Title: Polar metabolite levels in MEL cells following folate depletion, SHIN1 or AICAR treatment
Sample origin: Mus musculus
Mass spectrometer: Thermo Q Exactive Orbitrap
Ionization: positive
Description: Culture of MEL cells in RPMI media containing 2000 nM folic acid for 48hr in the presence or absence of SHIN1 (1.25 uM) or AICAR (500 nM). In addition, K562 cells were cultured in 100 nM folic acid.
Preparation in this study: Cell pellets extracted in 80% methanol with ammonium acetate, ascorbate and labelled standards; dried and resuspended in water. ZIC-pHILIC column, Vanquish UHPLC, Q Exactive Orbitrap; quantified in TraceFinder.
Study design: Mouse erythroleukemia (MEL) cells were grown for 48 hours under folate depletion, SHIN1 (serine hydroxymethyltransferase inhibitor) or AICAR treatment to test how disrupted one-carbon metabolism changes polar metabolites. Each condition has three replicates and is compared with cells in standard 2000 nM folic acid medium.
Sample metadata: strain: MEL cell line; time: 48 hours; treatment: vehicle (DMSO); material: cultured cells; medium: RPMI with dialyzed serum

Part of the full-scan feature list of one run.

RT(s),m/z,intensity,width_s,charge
337,139.115,2.3e5,9,-
337,139.114,2.1e5,9,-
337,330.080,1.5e6,27,-
338,166.061,1.9e6,14,1
338,155.045,1.2e6,14,-
338,223.083,8.6e5,55,-
338,175.072,3.2e5,60,-
338,222.028,2.9e5,12,-
338,109.040,2.7e5,17,-
338,459.194,2.7e5,15,1
338,245.077,2.7e5,27,-
338,154.061,2.5e5,14,-
338,385.205,2.4e5,10,-
338,310.202,2.2e5,40,-
339,228.196,1.1e6,169,1
339,259.104,7.8e5,13,-
339,281.135,6.4e5,52,1
339,289.103,5.8e5,17,-
339,226.181,4.4e5,105,-
339,169.134,2.4e5,106,-
339,744.591,2.3e5,27,-
340,338.342,2.0e6,108,1
341,291.119,4.0e5,21,-
342,214.069,8.1e5,12,-
342,378.188,2.5e5,19,1
342,106.050,2.1e5,7,-
343,408.114,6.0e5,30,1
344,280.103,1.1e6,55,-
344,276.196,6.7e5,107,-
344,211.072,6.2e5,20,-
344,146.045,6.2e5,16,-
344,114.055,4.7e5,91,-
344,189.051,3.1e5,20,-
344,269.075,2.8e5,16,-
344,174.076,2.4e5,61,-
345,204.123,1.9e6,19,-
345,233.114,1.8e6,25,-
345,275.124,1.3e6,48,1
345,232.082,6.1e5,58,-
345,128.107,5.9e5,150,-
345,279.159,5.7e5,130,-
345,144.077,3.6e5,17,-
345,199.181,3.3e5,89,-
345,216.098,3.0e5,20,-
345,288.119,2.9e5,28,-
345,76.076,2.6e5,13,-
345,115.123,2.6e5,72,-
347,190.071,6.6e5,30,-
347,216.051,2.2e5,30,-
348,103.050,6.9e5,14,-
348,272.075,3.4e5,43,-
348,260.124,2.7e5,30,-
348,252.087,2.2e5,17,-
350,172.072,3.3e5,19,-
350,197.045,2.4e5,17,-
353,158.045,6.9e5,27,-
353,217.119,6.8e5,17,-
353,112.051,6.2e5,16,-
353,203.067,6.2e5,19,-
353,452.177,3.0e5,21,-
353,168.066,3.0e5,23,-
354,116.071,1.5e6,26,-
354,145.050,1.2e6,25,-
354,127.062,9.8e5,16,-
354,186.040,5.6e5,101,-
354,144.982,5.2e5,150,-
354,168.090,4.3e5,27,-
354,214.071,4.0e5,14,-
354,320.109,2.9e5,13,-
355,163.080,1.9e6,25,1
355,190.083,8.8e5,16,-
355,334.125,7.2e5,14,1
355,205.082,7.0e5,27,-
355,127.073,6.6e5,14,-
355,367.087,4.9e5,10,1
355,186.088,3.3e5,25,-
355,139.113,2.5e5,10,-
355,106.086,2.5e5,16,-
357,87.100,7.0e5,20,-
357,370.234,6.9e5,22,-
357,201.095,4.7e5,19,-
357,216.115,4.5e5,22,-
357,211.012,3.9e5,16,-
357,334.161,3.7e5,13,1
357,469.437,2.3e5,20,1
360,377.251,3.8e5,38,-
360,219.062,2.3e5,20,-
361,157.109,6.8e5,16,-
361,91.107,2.3e5,17,-
361,138.122,2.3e5,17,-
363,269.088,3.4e5,18,-
363,291.071,2.3e5,25,-
364,137.046,1.0e6,20,-
364,172.108,6.8e5,27,-
364,245.066,5.2e5,29,-
364,329.096,3.3e5,26,-
364,145.061,2.9e5,22,-
364,394.171,2.2e5,14,-
364,141.124,2.2e5,17,-
366,123.041,3.6e5,106,-
367,263.076,1.6e6,27,-
367,227.103,8.2e5,17,-
367,227.067,2.7e5,43,-
367,178.071,2.4e5,59,-
368,176.092,8.8e5,17,-
368,278.107,3.0e5,20,1
368,244.191,2.3e5,101,-
370,245.113,8.3e5,19,-
371,276.119,3.8e5,14,1
373,157.061,1.0e6,19,-
373,249.108,4.5e5,40,-
373,174.081,2.3e5,82,-
373,120.070,2.2e5,9,-
374,250.092,1.7e6,36,-
374,219.098,9.9e5,52,-
374,176.114,9.7e5,4,-
374,358.198,4.3e5,43,-
374,331.114,3.5e5,16,-
374,95.061,3.5e5,6,-
374,157.098,3.0e5,4,-
374,102.128,2.9e5,10,-
374,310.114,2.9e5,22,-
374,301.103,2.5e5,3,-
374,274.104,2.3e5,12,-
374,214.072,2.3e5,9,-
374,323.145,2.2e5,4,-
376,207.061,6.0e5,20,-
376,184.108,3.4e5,51,-
376,310.125,3.0e5,10,-
376,120.061,2.4e5,7,-
377,210.061,6.7e5,19,-
377,90.092,4.6e5,14,-
378,123.055,4.5e5,17,-
380,201.135,1.7e6,17,-
380,103.058,1.2e6,14,-
380,205.097,6.7e5,17,-
380,72.045,6.5e5,40,-
380,184.025,5.7e5,50,-
380,188.071,5.3e5,22,-
380,203.183,2.7e5,7,-
381,203.093,1.7e6,19,-
381,203.090,7.8e5,17,-
381,203.025,4.4e5,17,-
381,203.119,4.2e5,7,-
381,158.068,3.3e5,24,-
381,403.116,3.2e5,12,1
381,211.089,2.2e5,14,-
382,331.152,4.3e5,22,1
383,150.059,1.8e6,24,-
383,281.080,8.5e5,16,1
383,137.071,5.6e5,16,-
383,74.060,4.5e5,43,-
383,207.077,3.3e5,16,-
383,155.069,3.1e5,24,-
383,133.032,2.8e5,26,-
383,375.121,2.5e5,16,1
383,219.062,2.4e5,20,-
383,187.035,2.3e5,29,-
383,163.072,2.3e5,60,-
384,307.077,1.9e6,16,-
384,138.049,1.8e6,26,-
384,119.082,1.8e6,17,1
384,204.100,1.6e6,16,-
384,90.055,1.4e6,33,-
384,113.108,1.1e6,14,-
384,84.045,9.1e5,58,-
384,306.081,5.3e5,16,-
384,172.072,4.6e5,16,-
384,126.075,3.7e5,24,-
384,228.103,3.4e5,16,-
386,229.099,1.4e6,16,-
386,167.082,4.0e5,43,-
386,109.064,2.8e5,23,-
387,301.121,6.6e5,17,-
387,107.061,3.8e5,23,-
387,203.120,3.7e5,12,-
387,330.147,3.6e5,12,-
387,203.083,3.2e5,13,-
387,121.076,2.4e5,16,-
390,213.087,8.5e5,40,-
390,253.080,6.8e5,42,-
391,203.113,8.7e5,7,-
391,326.071,5.6e5,17,-
393,121.069,1.3e6,39,1
393,317.098,1.1e6,16,-
393,138.055,9.0e5,20,1
393,260.053,5.3e5,22,1
393,102.059,2.7e5,6,-
394,129.066,1.8e6,17,-
394,126.055,4.4e5,28,-
394,167.045,4.3e5,16,-
394,270.120,3.5e5,17,-
394,168.066,2.8e5,20,-
394,412.109,2.8e5,28,-
396,160.074,2.9e5,16,-
397,196.072,6.9e5,16,-
397,263.124,3.0e5,17,-
397,234.106,2.7e5,22,-
397,252.039,2.5e5,12,-
399,263.050,2.9e5,13,-
